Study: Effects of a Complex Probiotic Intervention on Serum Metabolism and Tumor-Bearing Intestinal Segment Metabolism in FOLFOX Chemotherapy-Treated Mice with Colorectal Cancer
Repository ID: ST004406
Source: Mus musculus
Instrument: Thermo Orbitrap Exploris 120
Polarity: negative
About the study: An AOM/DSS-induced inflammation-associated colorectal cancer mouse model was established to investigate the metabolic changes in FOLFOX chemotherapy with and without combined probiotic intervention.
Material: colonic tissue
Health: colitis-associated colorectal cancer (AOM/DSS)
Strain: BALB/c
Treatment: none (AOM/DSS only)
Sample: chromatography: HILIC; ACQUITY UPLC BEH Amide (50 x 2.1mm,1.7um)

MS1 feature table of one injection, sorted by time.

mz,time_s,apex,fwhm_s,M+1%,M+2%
361.198,25,8.3e5,3,-,-
468.223,25,6.5e5,5,-,-
338.239,25,3.4e5,7,-,-
204.953,25,3.3e5,7,-,-
158.060,26,9.2e5,12,-,-
243.195,26,6.9e5,3,-,-
132.074,26,6.2e5,16,-,-
112.051,26,3.8e5,44,-,-
812.550,26,1.5e5,6,-,-
497.248,26,1.5e5,5,-,-
137.024,26,1.4e5,33,-,-
373.251,27,5.5e5,2,-,-
233.029,27,5.0e5,10,-,-
311.221,27,4.7e5,4,-,-
758.576,27,4.6e5,2,-,-
221.081,27,4.1e5,3,-,-
210.001,27,2.7e5,7,-,-
596.523,27,2.2e5,5,-,-
179.038,27,2.2e5,9,-,-
182.988,27,2.0e5,11,-,-
599.498,27,1.9e5,5,-,-
172.957,27,8.7e5,7,-,-
269.943,27,7.8e5,3,-,-
284.960,27,6.3e5,2,-,-
134.894,27,5.3e5,8,-,-
793.538,27,4.4e5,10,-,-
155.107,27,2.8e5,3,-,-
536.237,27,2.6e5,3,-,-
76.970,27,2.4e5,7,-,-
176.983,27,1.6e5,5,-,-
267.195,28,9.3e5,5,-,-
99.006,28,5.9e5,7,-,-
265.180,28,4.3e5,5,-,-
598.297,28,3.3e5,3,-,-
491.273,28,2.7e5,3,-,-
360.253,28,2.6e5,3,-,-
332.894,28,1.2e5,4,-,-
130.050,28,1.1e5,3,-,-
215.164,29,7.8e5,3,-,-
154.947,29,7.4e5,7,-,-
119.946,29,3.7e5,10,-,-
494.248,29,3.0e5,3,-,-
119.016,29,3.0e5,7,-,-
101.060,29,2.7e5,4,-,-
313.237,29,2.6e5,6,-,-
116.071,29,2.5e5,43,-,-
236.991,29,2.1e5,4,-,-
561.254,29,1.8e5,3,-,-
742.507,29,1.5e5,3,-,-
121.944,29,1.5e5,4,-,-
137.996,29,1.5e5,4,-,-
161.913,29,1.3e5,5,-,-
270.022,29,1.2e5,4,-,-
665.303,29,1.0e5,3,-,-
254.014,29,9.0e5,7,-,-
209.948,29,8.4e5,5,-,-
217.002,29,7.5e5,12,-,-
381.239,29,5.7e5,3,-,-
97.040,29,4.8e5,17,-,-
207.952,29,4.4e5,8,-,-
101.980,29,4.1e5,6,-,-
433.845,29,2.5e5,5,-,-
231.943,29,2.3e5,5,-,-
243.898,29,1.9e5,4,-,-
417.871,29,1.9e5,5,-,-
225.926,29,1.8e5,4,-,-
518.822,29,1.7e5,4,-,-
223.926,29,1.7e5,4,-,-
117.954,29,1.5e5,4,-,-
262.954,29,1.2e5,3,-,-
353.233,30,9.3e5,3,-,-
416.229,30,4.9e5,2,-,-
433.219,30,4.8e5,2,-,-
898.542,30,2.6e5,8,-,-
244.137,30,2.3e5,3,-,-
143.991,31,7.7e5,13,-,-
563.208,31,3.1e5,3,-,-
302.947,31,1.8e5,4,-,-
312.253,31,1.6e5,3,-,-
664.271,31,6.9e5,3,35,-
599.281,31,6.4e5,3,-,-
1068.920,31,5.7e5,3,-,-
710.255,31,5.2e5,3,-,-
955.516,31,3.8e5,3,-,-
262.983,31,3.6e5,3,-,-
979.515,31,3.6e5,3,-,-
686.255,31,3.0e5,3,-,-
930.531,31,2.8e5,3,-,-
196.985,31,2.8e5,4,-,-
688.270,31,2.5e5,3,-,-
286.934,31,2.4e5,3,-,-
774.926,31,1.8e5,3,-,-
578.908,31,1.7e5,3,-,-
152.980,31,1.7e5,3,-,-
350.993,31,1.6e5,3,-,-
286.972,31,1.6e5,4,-,-
259.983,31,1.3e5,3,-,-
133.991,31,1.1e5,23,-,-
239.016,32,8.3e5,3,-,-
214.995,32,7.8e5,4,-,-
802.997,32,6.0e5,3,-,-
834.946,32,5.9e5,3,-,-
254.990,32,5.7e5,3,-,-
251.999,32,5.6e5,3,-,-
1052.947,32,5.5e5,3,-,-
226.959,32,5.4e5,3,-,-
271.006,32,4.5e5,3,-,-
498.972,32,4.4e5,3,-,-
422.978,32,4.2e5,3,-,-
438.952,32,4.1e5,3,-,-
198.933,32,3.9e5,3,-,-
455.315,32,3.6e5,4,-,-
933.532,32,3.4e5,3,-,-
216.944,32,3.3e5,3,-,-
562.934,32,3.2e5,3,-,-
181.011,32,3.2e5,3,-,-
157.011,32,2.9e5,3,-,-
546.960,32,2.8e5,3,-,-
197.007,32,2.8e5,3,-,-
976.514,32,2.4e5,3,-,-
168.954,32,2.2e5,3,-,-
366.967,32,2.1e5,3,-,-
278.957,32,1.9e5,3,-,-
515.193,32,1.8e5,3,-,-
454.925,32,1.7e5,3,-,-
559.933,32,1.7e5,3,-,-
176.997,32,1.2e5,19,-,-
485.973,33,6.9e5,4,-,-
83.025,33,6.3e5,23,-,-
217.970,33,6.2e5,4,-,-
713.940,33,5.2e5,3,-,-
273.981,33,4.4e5,4,-,-
159.965,33,4.3e5,5,-,-
729.914,33,3.2e5,3,-,-
482.999,33,3.2e5,3,-,-
207.050,33,2.6e5,5,-,-
281.024,33,2.3e5,3,-,-
289.954,33,1.9e5,3,-,-
311.936,33,1.8e5,3,-,-
502.950,33,1.6e5,3,-,-
315.253,33,1.6e5,7,-,-
275.007,33,1.6e5,3,-,-
348.956,33,1.2e5,3,-,-
125.950,33,1.2e5,12,-,-
531.297,33,9.3e4,4,-,-
115.076,33,9.7e5,3,-,-
147.029,33,5.3e5,5,-,-
187.133,33,3.9e5,3,-,-
123.975,33,1.6e5,37,-,-
490.292,33,1.4e5,4,-,-
122.969,33,1.4e5,38,-,-
440.227,33,1.2e5,5,-,-
156.066,34,3.3e5,13,-,-
185.118,34,1.3e5,6,-,-
142.050,34,1.1e5,38,-,-
112.016,35,8.6e5,3,-,-
895.580,35,8.4e5,2,-,-
827.552,35,5.5e5,2,48,-
161.045,35,2.4e5,40,-,-
106.041,35,2.1e5,38,-,-
356.102,35,2.0e5,3,-,-
258.022,35,1.9e5,26,-,-
221.154,35,1.9e5,6,-,-
147.011,35,9.3e5,12,-,-
209.031,35,7.2e5,3,-,-
85.837,35,7.2e5,2,-,-
523.244,35,6.8e5,7,-,-
888.573,35,5.7e5,3,-,-
855.583,35,5.4e5,3,-,-
798.540,35,5.3e5,3,-,-
96.624,35,4.4e5,3,-,-
86.061,35,4.0e5,3,-,-
145.086,35,3.6e5,3,-,-
435.250,35,2.3e5,6,-,-
116.043,35,2.3e5,13,-,-
112.003,35,2.1e5,36,-,-
393.227,35,1.8e5,5,-,-
527.275,35,1.5e5,6,-,-
530.323,35,1.2e5,4,-,-
479.276,36,8.8e5,33,30,-
760.525,36,7.7e5,3,-,-
83.058,36,7.4e5,2,-,-
83.394,36,6.9e5,3,-,-
937.555,36,5.9e5,2,-,-
970.561,36,5.9e5,3,56,-
83.281,36,5.0e5,3,-,-
810.505,36,4.8e5,2,75,-
939.566,36,4.7e5,3,-,-
854.583,36,4.5e5,4,-,-
940.558,36,4.5e5,3,-,-
477.260,36,3.9e5,7,35,-
282.062,36,3.9e5,6,-,-
936.524,36,3.9e5,3,-,-
809.504,36,3.6e5,2,-,-
83.505,36,3.4e5,3,-,-
867.548,36,3.2e5,3,-,-
734.509,36,3.0e5,3,-,-
242.056,36,2.5e5,14,-,-
499.244,36,2.4e5,6,-,-
173.118,36,2.3e5,3,-,-
159.029,36,1.6e5,8,-,-
641.088,36,1.6e5,38,-,-
453.260,36,1.4e5,11,-,-
475.244,36,1.1e5,6,-,-
463.281,36,7.9e4,3,-,-
720.494,37,9.6e5,3,47,-
93.398,37,9.0e5,3,-,-
155.020,37,8.5e5,30,-,-
838.557,37,8.2e5,3,63,-
80.391,37,7.3e5,3,-,-
911.535,37,5.6e5,3,-,-
785.505,37,5.3e5,3,-,-
304.077,37,5.0e5,3,-,-
285.062,37,5.0e5,5,-,-
301.103,37,4.6e5,3,-,-
321.090,37,4.5e5,3,-,-
93.509,37,4.5e5,3,-,-
87.838,37,3.8e5,3,-,-
912.525,37,3.8e5,3,-,-
708.494,37,3.5e5,3,-,-
913.553,37,3.3e5,2,-,-
165.055,37,3.2e5,3,-,-
914.543,37,2.9e5,3,-,-
541.255,37,2.6e5,12,-,-
813.537,37,2.4e5,5,-,-
162.055,37,2.0e5,11,-,-
501.260,37,1.6e5,5,-,-
497.248,37,1.1e5,5,-,-
72.993,37,9.8e4,5,-,-
85.171,37,9.0e5,3,-,-
802.596,37,7.2e5,4,66,-
847.578,37,6.3e5,4,-,-
233.117,37,4.6e5,3,-,-
85.283,37,3.8e5,3,-,-
694.479,37,3.7e5,2,-,-
387.193,37,3.2e5,6,-,-
93.845,37,3.1e5,3,-,-
493.291,37,3.0e5,2,-,-
955.566,37,2.8e5,5,-,-
84.947,37,2.8e5,3,-,-
103.035,37,2.7e5,38,-,-
812.542,37,2.6e5,3,-,-
956.550,37,2.3e5,3,-,-
974.592,37,2.1e5,5,-,-
183.102,37,2.0e5,3,-,-
957.578,37,1.9e5,5,-,-
260.033,37,1.7e5,9,-,-
524.248,37,1.7e5,9,-,-
87.951,37,1.6e5,5,-,-
599.498,37,1.4e5,16,-,-
175.035,37,1.2e5,7,-,-
458.265,37,1.2e5,3,-,-
512.266,38,8.1e5,3,33,-
90.955,38,6.6e5,4,-,-
533.286,38,6.6e5,4,28,-
416.228,38,5.6e5,7,29,-
166.050,38,4.8e5,4,-,-
84.723,38,4.3e5,3,-,-
535.302,38,3.6e5,3,-,-
244.082,38,3.5e5,8,-,-
830.587,38,3.3e5,3,61,-
832.601,38,3.2e5,3,40,-
760.488,38,2.9e5,3,58,-
91.066,38,2.8e5,3,-,-
109.040,38,2.7e5,33,-,-
829.531,38,2.4e5,11,56,-
807.585,38,2.0e5,8,-,-
300.038,38,1.7e5,4,-,-
131.071,38,1.6e5,7,-,-
233.154,38,1.5e5,9,-,-
801.579,38,1.5e5,3,-,-
77.837,38,1.1e5,3,-,-
736.489,39,6.6e5,3,42,-
90.731,39,6.3e5,4,-,-
804.571,39,5.9e5,4,47,-
948.577,39,3.7e5,7,48,-
339.057,39,3.7e5,3,-,-
946.562,39,3.3e5,7,46,-
90.842,39,2.8e5,4,-,-
82.057,39,2.8e5,3,-,-
467.276,39,2.1e5,3,-,-
103.003,39,1.4e5,11,-,-
801.502,39,1.3e5,9,-,-
166.014,39,1.3e5,29,-,-
255.079,39,1.2e5,6,-,-
82.168,39,1.1e5,3,-,-
164.071,39,9.3e4,17,-,-
171.102,39,6.4e5,8,-,-
776.578,39,4.2e5,3,-,-
672.495,39,3.1e5,5,61,-
802.554,39,2.7e5,4,61,-
87.840,39,2.5e5,5,-,-
165.040,39,1.6e5,7,-,-
899.579,39,8.9e4,3,-,-
315.195,40,7.0e5,7,-,-
702.538,40,5.1e5,7,39,-
329.232,40,4.1e5,5,-,-
324.217,40,2.8e5,5,-,-
307.093,40,2.7e5,3,-,-
922.566,40,2.4e5,9,47,-
88.064,40,2.4e5,4,-,-
313.077,40,1.7e5,10,-,-
250.144,40,1.5e5,9,-,-
392.227,40,1.4e5,3,-,-
179.034,40,1.4e5,3,-,-
293.095,40,1.2e5,3,-,-
82.505,40,1.2e5,4,-,-
88.176,40,1.2e5,4,-,-
82.281,40,9.1e4,3,-,-
795.545,41,9.8e5,8,48,16
383.242,41,7.7e5,3,25,-
778.556,41,6.7e5,5,44,-
475.199,41,2.0e5,3,-,-
920.548,41,1.9e5,7,53,-
101.060,41,1.6e5,7,-,-
125.060,41,1.4e5,3,-,-
781.530,41,1.0e5,5,-,-
122.024,41,7.6e4,26,-,-
793.534,41,8.4e5,7,46,-
159.102,41,8.0e5,4,-,-
72.009,41,2.1e5,39,-,-
95.025,41,1.8e5,40,-,-
898.576,41,1.6e5,7,-,-
674.511,41,1.6e5,5,-,-
157.086,41,1.5e5,7,-,-
387.211,41,1.5e5,4,-,-
118.992,41,1.1e5,26,-,-
308.266,41,1.0e5,8,-,-
805.530,41,1.0e5,7,-,-
156.001,41,9.8e4,24,-,-
290.062,42,5.1e5,3,-,-
287.087,42,4.4e5,3,-,-
483.271,42,3.9e5,4,23,-
712.490,42,2.7e5,5,48,-
312.986,42,1.7e5,11,-,-
900.596,42,1.7e5,6,-,-
411.273,42,1.7e5,3,-,-
179.055,42,1.6e5,38,-,-
807.547,42,1.3e5,5,-,-
337.310,42,1.2e5,14,-,-
779.516,42,1.1e5,6,-,-
890.546,42,1.1e5,7,-,-
894.532,42,1.0e5,3,-,-
906.538,42,1.0e5,14,-,-
397.258,42,9.9e4,8,-,-
904.521,42,8.8e4,4,-,-
149.045,42,8.6e4,4,-,-
481.256,43,2.4e5,5,-,-
782.532,43,1.3e5,5,-,-
686.474,43,1.1e5,3,-,-
333.279,43,1.1e5,4,-,-
76.970,43,1.0e5,24,-,-
901.547,43,9.0e4,4,-,-
880.528,43,7.9e4,6,-,-
119.981,43,7.6e4,9,-,-
151.061,43,8.8e5,3,-,-
114.019,43,6.4e5,14,-,-
389.268,43,5.2e5,3,-,-
498.288,43,4.2e5,10,26,-
688.490,43,4.0e5,5,46,-
154.947,43,3.1e5,23,-,-
718.527,43,2.2e5,6,-,-
542.259,43,1.9e5,10,-,-
449.289,43,1.7e5,3,-,-
495.272,43,1.7e5,32,-,-
148.040,43,1.7e5,27,-,-
356.170,43,1.4e5,10,-,-
252.018,43,1.3e5,18,-,-
392.032,43,1.2e5,26,-,-
789.508,43,1.2e5,11,-,-
385.234,43,9.3e4,21,-,-
326.186,43,9.1e4,24,-,-
933.580,43,9.0e4,3,-,-
827.515,43,8.9e4,9,-,-
165.019,43,7.0e4,11,-,-
172.957,44,4.5e5,22,-,-
381.125,44,4.3e5,3,-,-
225.112,44,3.3e5,3,-,-
74.024,44,1.1e5,30,-,-
905.547,44,9.1e4,6,-,-
190.050,44,8.6e4,27,-,-
196.994,44,8.6e4,20,-,-
853.532,44,7.6e4,5,-,-
851.514,44,7.4e4,7,-,-
160.024,45,1.4e5,26,-,-
379.014,45,1.3e5,16,-,-
121.991,45,1.2e5,26,-,-
870.575,45,8.9e4,3,-,-
958.565,45,7.7e4,6,-,-
428.085,45,5.0e5,7,15,-
118.014,45,4.3e5,17,-,-
846.576,45,3.4e5,5,-,-
304.103,45,2.7e5,6,-,-
340.079,45,2.2e5,7,-,-
392.118,45,2.1e5,3,-,-
276.036,45,1.9e5,5,-,-
286.092,45,1.7e5,6,-,-
135.045,45,1.7e5,7,-,-
314.017,45,1.5e5,11,-,-
425.085,45,1.4e5,5,-,-
